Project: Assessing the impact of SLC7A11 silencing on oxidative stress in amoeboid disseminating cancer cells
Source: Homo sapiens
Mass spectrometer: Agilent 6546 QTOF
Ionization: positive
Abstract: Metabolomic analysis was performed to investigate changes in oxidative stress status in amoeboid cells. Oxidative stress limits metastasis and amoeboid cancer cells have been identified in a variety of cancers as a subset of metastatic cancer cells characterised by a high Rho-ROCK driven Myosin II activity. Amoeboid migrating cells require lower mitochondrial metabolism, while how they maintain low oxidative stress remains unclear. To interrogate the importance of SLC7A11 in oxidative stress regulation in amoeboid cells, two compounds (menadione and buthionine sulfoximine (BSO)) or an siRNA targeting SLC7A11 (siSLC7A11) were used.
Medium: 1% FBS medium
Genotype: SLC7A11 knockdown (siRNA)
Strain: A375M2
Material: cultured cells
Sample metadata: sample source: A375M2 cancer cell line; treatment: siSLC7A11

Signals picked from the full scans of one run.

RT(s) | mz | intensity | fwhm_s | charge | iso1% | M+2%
467 | 282.891 | 6.6e3 | 48 | - | - | -
468 | 477.007 | 1.4e4 | 10 | 1 | 17 | -
468 | 186.075 | 1.0e4 | 10 | - | - | -
468 | 266.111 | 8.7e3 | 11 | - | - | -
469 | 252.864 | 7.2e3 | 30 | - | - | -
469 | 122.069 | 5.6e3 | 16 | - | - | -
470 | 198.962 | 6.0e3 | 25 | - | - | -
471 | 503.208 | 2.7e4 | 9 | 1 | 28 | 7
471 | 153.101 | 1.5e4 | 10 | - | - | -
471 | 279.067 | 1.2e4 | 11 | - | - | -
471 | 325.069 | 1.1e4 | 10 | 1 | 27 | -
471 | 168.064 | 7.8e3 | 12 | - | - | -
471 | 492.974 | 6.6e3 | 11 | - | - | -
471 | 309.091 | 6.2e3 | 10 | - | - | -
472 | 630.989 | 1.1e4 | 11 | 1 | 24 | -
472 | 519.174 | 9.1e3 | 6 | 1 | 26 | -
472 | 444.141 | 9.0e3 | 5 | - | - | -
472 | 439.049 | 8.3e3 | 9 | - | - | -
472 | 652.970 | 7.7e3 | 11 | 1 | 28 | -
472 | 668.936 | 6.3e3 | 10 | - | - | -
472 | 525.190 | 5.6e3 | 4 | - | - | -
473 | 165.030 | 9.0e3 | 10 | - | - | -
474 | 485.356 | 1.3e4 | 6 | 1 | 37 | -
474 | 104.064 | 1.1e4 | 10 | - | - | -
474 | 465.162 | 1.1e4 | 9 | 1 | 30 | -
474 | 243.169 | 5.7e3 | 8 | - | - | -
475 | 313.222 | 9.9e3 | 5 | - | - | -
475 | 234.059 | 6.4e3 | 11 | - | - | -
475 | 632.788 | 5.6e3 | 34 | - | - | -
476 | 401.976 | 1.5e4 | 10 | 1 | 18 | -
476 | 449.222 | 9.3e3 | 8 | 1 | 25 | -
476 | 117.057 | 8.3e3 | 10 | - | - | -
476 | 471.203 | 7.4e3 | 6 | - | - | -
476 | 577.938 | 7.2e3 | 10 | - | - | -
476 | 423.958 | 6.7e3 | 10 | - | - | -
476 | 386.000 | 6.0e3 | 8 | - | - | -
477 | 188.067 | 2.7e4 | 7 | 1 | 12 | -
477 | 210.049 | 1.8e4 | 10 | - | - | -
477 | 200.091 | 1.6e4 | 9 | 1 | 14 | -
477 | 204.032 | 1.4e4 | 8 | - | - | -
477 | 374.914 | 9.0e3 | 35 | - | - | -
477 | 417.942 | 8.9e3 | 10 | - | - | -
477 | 104.049 | 8.3e3 | 10 | - | - | -
477 | 364.018 | 7.9e3 | 9 | 1 | 35 | -
477 | 148.075 | 7.6e3 | 9 | - | - | -
477 | 234.060 | 6.9e3 | 8 | - | - | -
477 | 106.065 | 6.9e3 | 11 | - | - | -
477 | 331.163 | 6.6e3 | 6 | - | - | -
477 | 369.110 | 6.4e3 | 9 | - | - | -
477 | 593.904 | 5.8e3 | 8 | - | - | -
477 | 250.038 | 5.6e3 | 8 | - | - | -
477 | 555.957 | 5.5e3 | 10 | - | - | -
478 | 101.038 | 8.3e3 | 9 | - | - | -
479 | 423.141 | 9.9e3 | 4 | - | - | -
479 | 845.880 | 5.7e3 | 6 | - | - | -
480 | 483.189 | 2.2e4 | 6 | - | - | -
480 | 471.973 | 1.5e4 | 8 | 1 | 21 | -
480 | 224.088 | 1.4e4 | 10 | - | - | -
480 | 653.136 | 1.4e4 | 7 | - | - | -
480 | 631.969 | 1.3e4 | 8 | - | - | -
480 | 418.049 | 1.2e4 | 8 | 1 | 29 | 32
480 | 675.114 | 1.0e4 | 7 | - | - | -
480 | 653.952 | 9.4e3 | 7 | - | - | -
480 | 100.075 | 9.2e3 | 20 | - | - | -
480 | 256.153 | 9.0e3 | 8 | - | - | -
480 | 116.034 | 8.6e3 | 9 | - | - | -
480 | 462.024 | 8.3e3 | 6 | - | - | -
480 | 296.129 | 7.3e3 | 6 | - | - | -
480 | 478.176 | 7.2e3 | 7 | 1 | 39 | -
480 | 113.059 | 7.1e3 | 8 | - | - | -
480 | 867.045 | 6.1e3 | 5 | - | - | -
480 | 616.003 | 5.9e3 | 6 | - | - | -
480 | 499.154 | 5.4e3 | 5 | - | - | -
480 | 200.058 | 5.4e3 | 7 | - | - | -
481 | 174.148 | 1.9e4 | 6 | - | - | -
481 | 440.041 | 1.1e4 | 8 | 1 | 22 | -
481 | 477.990 | 9.2e3 | 7 | - | - | -
481 | 343.986 | 9.1e3 | 11 | - | - | -
481 | 357.974 | 8.5e3 | 12 | - | - | -
481 | 160.096 | 7.2e3 | 9 | - | - | -
481 | 420.038 | 7.1e3 | 7 | - | - | -
481 | 341.911 | 5.7e3 | 6 | - | - | -
481 | 153.051 | 5.5e3 | 8 | - | - | -
482 | 609.989 | 1.8e4 | 8 | 1 | 16 | -
482 | 214.927 | 1.4e4 | 6 | - | - | -
482 | 136.075 | 6.3e3 | 13 | - | - | -
483 | 124.075 | 2.2e4 | 9 | - | - | -
483 | 128.001 | 1.8e4 | 7 | - | - | -
483 | 254.185 | 1.2e4 | 6 | - | - | -
483 | 203.110 | 1.2e4 | 9 | - | - | -
483 | 465.126 | 1.1e4 | 6 | - | - | -
483 | 647.935 | 8.3e3 | 8 | - | - | -
483 | 418.061 | 7.1e3 | 6 | - | - | -
483 | 261.089 | 6.7e3 | 10 | - | - | -
483 | 150.022 | 5.9e3 | 7 | - | - | -
484 | 231.082 | 8.1e3 | 5 | - | - | -
484 | 197.127 | 8.0e3 | 5 | - | - | -
484 | 137.985 | 5.7e3 | 6 | - | - | -
485 | 690.192 | 2.0e4 | 4 | - | - | -
485 | 823.009 | 1.7e4 | 3 | - | - | -
